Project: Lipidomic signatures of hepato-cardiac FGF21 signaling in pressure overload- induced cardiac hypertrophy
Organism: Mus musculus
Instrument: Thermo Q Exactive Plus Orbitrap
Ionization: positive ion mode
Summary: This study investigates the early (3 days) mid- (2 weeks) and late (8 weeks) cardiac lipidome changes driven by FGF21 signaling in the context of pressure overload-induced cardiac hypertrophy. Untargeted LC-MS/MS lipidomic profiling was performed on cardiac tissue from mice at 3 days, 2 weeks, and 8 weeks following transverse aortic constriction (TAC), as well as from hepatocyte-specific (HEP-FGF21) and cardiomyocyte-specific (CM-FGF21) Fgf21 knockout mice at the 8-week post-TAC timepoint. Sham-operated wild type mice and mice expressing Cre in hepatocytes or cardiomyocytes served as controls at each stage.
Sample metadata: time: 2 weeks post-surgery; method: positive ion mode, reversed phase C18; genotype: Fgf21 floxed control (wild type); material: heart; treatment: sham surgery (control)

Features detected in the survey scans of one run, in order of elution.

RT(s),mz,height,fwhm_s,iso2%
537,572.436,1.8e5,20,-
537,212.212,1.3e5,24,-
537,346.222,1.1e5,10,-
539,750.560,7.0e5,10,-
539,651.503,5.1e5,9,-
539,756.592,4.3e5,10,-
539,150.127,1.7e5,34,-
539,180.138,1.1e5,8,-
540,820.619,1.9e6,10,17
540,768.553,1.4e6,12,-
540,806.606,1.2e6,10,-
540,167.154,8.3e5,20,-
540,732.589,4.7e5,19,-
540,194.080,2.7e5,12,-
540,196.248,2.7e5,8,-
540,391.284,2.4e5,14,-
540,166.063,1.7e5,9,-
540,194.078,1.4e5,10,-
542,758.571,1.7e6,40,-
542,832.580,6.8e5,12,-
542,226.120,2.2e5,21,-
544,788.561,4.6e5,8,-
544,653.517,3.9e5,9,-
545,819.605,1.6e6,12,-
545,868.652,1.1e6,20,-
545,809.839,3.6e5,13,-
545,202.772,3.5e5,13,-
545,894.656,3.0e5,9,-
545,764.574,2.7e5,9,-
545,200.621,2.4e5,11,-
545,868.632,2.0e5,6,-
546,778.576,1.2e6,16,-
546,200.375,1.1e6,13,-
546,814.533,9.3e5,30,-
546,202.775,5.5e5,11,-
546,200.502,5.3e5,12,-
546,200.499,4.8e5,12,-
546,908.693,3.3e5,18,-
546,200.623,2.6e5,13,-
546,733.594,2.1e5,7,-
